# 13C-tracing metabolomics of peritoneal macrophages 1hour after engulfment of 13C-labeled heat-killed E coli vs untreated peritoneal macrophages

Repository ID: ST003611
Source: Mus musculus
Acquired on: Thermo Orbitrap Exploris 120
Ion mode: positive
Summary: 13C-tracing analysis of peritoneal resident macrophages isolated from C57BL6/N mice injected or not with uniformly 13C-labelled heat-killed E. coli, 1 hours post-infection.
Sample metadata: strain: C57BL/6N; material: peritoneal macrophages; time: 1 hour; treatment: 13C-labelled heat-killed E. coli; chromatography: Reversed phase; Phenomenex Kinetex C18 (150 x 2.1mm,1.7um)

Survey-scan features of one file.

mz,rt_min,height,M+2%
781.557,2.15,2.9e5,-
422.256,2.15,2.6e5,-
821.524,2.15,2.0e5,-
459.329,2.15,1.7e5,-
343.267,2.15,1.7e5,-
579.276,2.15,1.3e5,-
738.544,2.15,1.1e5,-
201.127,2.15,9.9e4,-
856.584,2.15,8.8e4,-
865.551,2.15,8.4e4,-
153.127,2.15,8.0e4,-
842.627,2.15,7.8e4,-
361.222,2.15,6.2e4,-
224.988,2.15,6.0e4,-
772.543,2.15,5.8e5,-
816.568,2.15,3.2e5,-
834.602,2.15,2.9e5,-
414.358,2.15,2.5e5,-
250.119,2.15,2.2e5,-
704.526,2.15,2.0e5,-
137.133,2.15,1.9e5,-
775.605,2.15,1.9e5,-
800.617,2.15,1.3e5,-
820.623,2.15,1.3e5,-
837.620,2.15,1.2e5,-
498.400,2.15,1.2e5,-
95.061,2.15,9.7e4,-
151.075,2.15,9.0e4,-
651.443,2.15,8.9e4,-
305.172,2.15,8.6e4,-
829.556,2.15,7.7e4,-
395.288,2.15,7.4e4,-
383.259,2.15,6.9e4,-
850.555,2.15,5.9e4,-
110.522,2.16,5.1e5,-
777.498,2.16,3.7e5,-
397.765,2.16,2.9e5,-
342.337,2.16,2.0e5,-
400.243,2.16,2.0e5,-
454.374,2.16,1.5e5,-
256.227,2.16,9.9e4,-
329.772,2.16,6.5e4,-
349.295,2.16,6.4e4,-
728.517,2.16,8.4e5,-
733.472,2.16,6.2e5,13
416.373,2.16,3.3e5,-
212.201,2.16,1.6e5,-
415.303,2.16,1.4e5,-
410.348,2.16,1.3e5,-
371.277,2.16,1.2e5,-
378.230,2.16,1.0e5,-
528.273,2.16,1.0e5,-
209.190,2.16,8.6e4,-
684.490,2.16,1.2e6,-
689.445,2.16,9.2e5,-
304.300,2.16,2.6e5,-
371.228,2.16,1.1e5,-
726.023,2.16,9.5e4,-
327.251,2.16,7.0e4,-
645.419,2.17,1.2e6,8
636.460,2.17,1.9e5,-
283.175,2.17,1.9e5,-
327.201,2.17,1.6e5,-
828.553,2.17,1.4e5,-
727.999,2.17,1.1e5,-
544.406,2.17,1.0e5,-
367.331,2.17,7.5e4,-
298.246,2.17,5.9e4,-
191.143,2.17,5.2e5,-
309.326,2.17,5.1e5,-
831.572,2.17,9.7e4,-
368.352,2.17,8.5e4,-
341.251,2.17,8.5e4,-
611.185,2.17,7.8e4,-
650.440,2.18,2.5e5,-
235.133,2.18,1.2e5,-
90.008,2.18,7.8e4,-
703.616,2.18,7.3e4,-
251.201,2.18,6.8e4,-
197.190,2.18,6.5e4,-
513.340,2.18,1.1e6,-
675.544,2.18,3.2e5,-
526.293,2.18,2.6e5,-
500.379,2.18,1.8e5,-
239.149,2.18,1.7e5,-
484.378,2.18,1.6e5,-
195.123,2.18,1.3e5,-
337.235,2.18,1.3e5,-
239.128,2.18,1.3e5,-
457.314,2.18,1.1e5,-
536.416,2.18,1.0e5,-
180.081,2.18,8.9e4,-
503.356,2.18,8.5e4,-
369.261,2.18,7.7e4,-
481.312,2.18,7.6e4,-
662.440,2.18,7.4e4,-
372.293,2.18,5.7e4,-
183.080,2.19,6.3e5,-
459.437,2.19,2.1e5,-
456.353,2.19,1.5e5,-
457.431,2.19,1.3e5,-
217.122,2.19,1.2e5,-
461.309,2.19,8.6e4,-
241.216,2.19,6.6e4,-
739.547,2.19,5.6e4,-
113.071,2.19,1.2e6,-
464.358,2.19,1.1e6,-
469.314,2.19,1.1e6,-
420.332,2.19,6.8e5,-
425.287,2.19,5.4e5,-
300.290,2.19,3.8e5,-
381.261,2.19,3.2e5,-
376.306,2.19,3.1e5,-
302.233,2.19,3.0e5,-
285.206,2.19,2.0e5,-
99.092,2.19,1.8e5,-
337.105,2.19,1.7e5,-
329.270,2.19,1.7e5,-
417.282,2.19,1.4e5,-
412.327,2.19,1.3e5,-
373.256,2.19,1.1e5,-
288.253,2.19,1.0e5,-
580.289,2.19,8.5e4,-
109.076,2.19,8.4e4,-
368.301,2.19,8.0e4,-
492.390,2.19,8.0e4,-
115.087,2.19,7.2e4,-
544.340,2.19,7.2e4,-
773.529,2.19,7.1e4,-
448.363,2.19,7.1e4,-
223.169,2.19,6.6e4,-
307.188,2.20,9.6e5,-
394.277,2.20,1.8e5,-
705.986,2.20,1.3e5,-
227.201,2.20,1.3e5,-
329.230,2.20,9.6e4,-
249.182,2.20,9.2e4,-
725.625,2.20,7.0e4,-
364.306,2.20,6.2e4,-
385.379,2.20,1.2e6,-
452.358,2.20,6.7e4,-
701.560,2.20,6.6e4,-
780.553,2.20,5.4e5,-
676.547,2.20,1.4e5,-
99.014,2.20,1.2e5,-
361.233,2.20,1.0e5,-
393.321,2.20,6.8e4,-
349.295,2.20,6.2e4,-
502.293,2.21,1.2e6,-
281.248,2.21,1.1e6,-
690.507,2.21,8.9e5,-
193.122,2.21,8.9e5,-
99.056,2.21,8.6e5,-
209.154,2.21,4.7e5,-
317.269,2.21,2.7e5,-
771.576,2.21,2.3e5,-
263.237,2.21,2.0e5,-
835.605,2.21,1.7e5,-
227.124,2.21,1.6e5,-
454.257,2.21,1.3e5,-
524.275,2.21,1.3e5,-
123.079,2.21,1.2e5,-
412.215,2.21,1.1e5,-
339.251,2.21,9.8e4,-
206.611,2.21,9.6e4,-
798.600,2.21,8.3e4,-
731.542,2.21,7.2e4,-
321.240,2.21,6.7e4,-
253.253,2.21,6.5e4,-
802.536,2.21,6.4e4,-
746.510,2.21,6.0e4,-
149.060,2.21,4.1e5,-
702.544,2.21,3.1e5,-
795.575,2.21,2.7e5,-
201.185,2.21,2.3e5,-
231.232,2.21,2.0e5,-
199.169,2.21,1.7e5,-
728.559,2.21,1.6e5,-
95.049,2.21,1.2e5,-
111.117,2.21,1.0e5,-
213.221,2.21,8.9e4,-
749.589,2.21,6.4e4,-
777.641,2.21,6.3e4,-
78.175,2.22,7.3e5,-
360.363,2.22,5.3e5,-
78.287,2.22,3.1e5,-
770.568,2.22,2.2e5,-
182.009,2.22,1.8e5,-
283.263,2.22,1.7e5,-
727.631,2.22,1.5e5,-
469.371,2.22,1.5e5,-
772.526,2.22,1.4e5,-
792.554,2.22,1.0e5,-
429.319,2.22,9.1e4,-
402.735,2.22,7.9e4,-
750.624,2.22,7.4e4,-
816.589,2.22,7.4e4,-
553.390,2.22,7.3e4,-
719.541,2.22,7.3e4,-
760.632,2.22,6.9e4,-
789.676,2.22,6.3e4,-
531.408,2.22,6.0e4,-
78.398,2.22,5.9e4,-
822.600,2.22,5.8e4,-
556.288,2.22,7.1e5,-
717.527,2.22,5.4e5,-
163.098,2.22,3.2e5,-
755.654,2.22,2.3e5,-
149.023,2.22,1.5e5,-
279.159,2.22,1.5e5,-
743.071,2.22,1.4e5,-
740.635,2.22,1.0e5,-
415.261,2.22,8.8e4,-
473.345,2.22,8.7e4,-
190.109,2.22,8.2e4,-
754.651,2.22,8.0e4,-
809.084,2.22,6.8e4,-
408.759,2.22,6.1e4,-
279.093,2.22,6.0e4,-
176.093,2.22,5.9e4,-
124.087,2.23,1.1e6,-
712.489,2.23,1.2e5,-
205.159,2.23,9.9e4,-
467.364,2.23,8.4e4,-
186.185,2.23,8.2e4,-
110.071,2.23,1.2e6,-
87.092,2.23,1.1e6,-
101.071,2.23,9.7e5,-
128.118,2.23,8.3e5,-
111.092,2.23,8.1e5,-
97.076,2.23,6.5e5,-
454.389,2.23,3.9e5,-
683.973,2.23,2.6e5,-
681.495,2.23,2.1e5,-
136.087,2.23,1.7e5,-
84.064,2.23,1.5e5,-
434.305,2.23,1.3e5,-
138.066,2.23,8.1e4,-
385.293,2.23,7.7e4,-
789.547,2.23,6.8e4,-
785.085,2.24,1.4e5,-
202.109,2.24,9.3e4,-
686.451,2.24,6.9e4,-
89.008,2.24,5.5e4,-
110.522,2.24,5.1e5,-
321.204,2.24,8.6e4,-
183.988,2.24,6.9e4,-
251.128,2.25,1.2e6,-
233.117,2.25,1.7e5,-
164.083,2.25,1.7e5,-
682.498,2.25,9.1e4,-
478.293,2.25,8.0e4,-
737.578,2.25,6.6e4,-
756.581,2.25,6.2e4,-
329.772,2.25,5.6e4,-
554.288,2.25,3.6e5,-
198.185,2.25,9.9e4,-
90.008,2.25,8.7e4,-
510.356,2.25,6.6e4,-
110.071,2.25,1.2e6,-
101.071,2.25,8.3e5,-
662.461,2.26,2.9e5,-
447.347,2.26,9.3e4,-
729.563,2.26,8.7e4,-
180.990,2.26,7.2e4,-
385.724,2.26,7.1e4,-
814.560,2.26,5.7e4,-
659.482,2.26,3.7e5,-
311.164,2.26,2.5e5,-
400.379,2.26,2.5e5,-
333.146,2.26,1.4e5,-
344.791,2.26,1.3e5,-
727.546,2.26,1.1e5,-
514.395,2.26,1.1e5,-
272.222,2.26,9.2e4,-
399.346,2.26,8.0e4,-
519.351,2.26,7.0e4,-
693.517,2.26,6.9e4,-
558.422,2.26,6.7e4,-
480.272,2.27,3.8e5,-
353.300,2.27,2.9e5,-
197.154,2.27,2.7e5,-
319.224,2.27,1.8e5,-
475.324,2.27,1.5e5,-
610.185,2.27,1.5e5,-
664.437,2.27,1.1e5,-
195.993,2.27,8.7e4,-
394.840,2.27,8.6e4,-
786.655,2.27,8.0e4,-
68.993,2.27,5.8e4,-
759.040,2.27,5.8e4,-
128.118,2.27,1.2e6,-
126.103,2.27,1.2e6,-
97.076,2.27,1.2e6,-
716.523,2.27,1.2e6,-
101.035,2.27,9.2e5,-
111.092,2.27,8.6e5,-
112.087,2.27,8.3e5,-
209.154,2.27,7.4e5,-
140.082,2.27,6.7e5,-
122.071,2.27,5.9e5,-
407.346,2.27,5.8e5,-
115.050,2.27,4.3e5,-
74.060,2.27,4.2e5,-
661.959,2.27,3.9e5,-
99.092,2.27,3.8e5,-
129.066,2.27,3.1e5,-
138.103,2.27,2.6e5,-
149.082,2.27,2.1e5,-
470.369,2.27,2.1e5,-
271.227,2.27,1.5e5,-
70.065,2.27,1.5e5,-
753.647,2.27,1.2e5,-
72.081,2.27,1.1e5,-
434.807,2.27,6.2e4,-
426.343,2.28,2.2e5,-
238.217,2.28,2.1e5,-
431.298,2.28,1.8e5,-
406.338,2.28,9.1e4,-
411.740,2.28,9.0e4,-
703.616,2.28,8.0e4,-
86.060,2.28,7.5e4,-
351.312,2.28,6.6e4,-
312.362,2.28,8.2e5,-
352.793,2.28,7.9e5,-
344.289,2.28,7.0e5,-
382.316,2.28,2.7e5,-
179.107,2.28,1.4e5,-
384.325,2.28,6.8e4,-
163.991,2.28,5.8e4,-
243.136,2.29,5.6e5,-
387.272,2.29,3.8e5,-
338.290,2.29,2.1e5,-
385.333,2.29,2.0e5,-
772.078,2.29,1.5e5,-
321.264,2.29,1.3e5,-
112.519,2.29,1.1e5,-
502.498,2.29,1.0e5,-
393.221,2.29,9.9e4,-
207.138,2.29,9.8e4,-
719.533,2.29,9.7e4,-
398.340,2.29,5.3e5,-
637.469,2.29,4.8e5,-
299.219,2.29,3.3e5,-
407.847,2.29,3.1e5,-
277.237,2.29,1.3e5,-
768.076,2.29,8.1e4,-
357.803,2.29,7.9e4,-
294.264,2.29,7.8e4,-
267.172,2.29,1.1e6,-
153.114,2.29,7.6e5,-
151.098,2.29,5.1e5,-
163.098,2.29,5.0e5,-
155.129,2.29,3.8e5,-
165.113,2.29,3.2e5,-
289.154,2.29,3.2e5,-
167.129,2.29,3.0e5,-
241.177,2.29,1.9e5,-
140.118,2.29,1.8e5,-
200.201,2.29,1.7e5,-
177.113,2.29,1.4e5,-
219.195,2.29,9.6e4,-
176.106,2.29,7.9e4,-
530.288,2.30,1.2e6,7
639.946,2.30,5.0e5,-
702.214,2.30,2.6e5,48
707.170,2.30,1.5e5,41
399.348,2.30,9.7e4,-
739.509,2.30,9.5e4,-
221.117,2.30,8.7e4,-
141.983,2.30,6.7e4,-
183.988,2.30,6.3e4,-
459.330,2.30,5.5e4,-
184.073,2.30,2.7e5,-
249.185,2.30,2.4e5,-
111.522,2.30,1.9e5,-
552.270,2.30,1.8e5,-
642.424,2.30,1.4e5,-
743.574,2.30,1.0e5,-
536.166,2.30,6.9e4,-
337.217,2.30,6.4e4,-
393.330,2.30,6.2e4,-
799.545,2.30,6.2e4,-
838.632,2.30,5.5e4,-
444.405,2.31,2.5e5,-
204.138,2.31,1.8e5,-
752.518,2.31,8.1e4,-
688.528,2.31,8.0e4,-
786.655,2.31,7.2e4,-
108.068,2.31,6.9e4,-
124.087,2.31,1.3e6,-
113.071,2.31,1.0e6,-
300.290,2.31,1.3e5,-
265.144,2.31,1.3e5,-
708.490,2.31,1.0e5,-
162.104,2.32,4.1e5,-
408.349,2.32,7.4e4,-
288.199,2.32,6.2e4,-
750.623,2.32,5.6e4,-
335.219,2.32,4.6e5,-
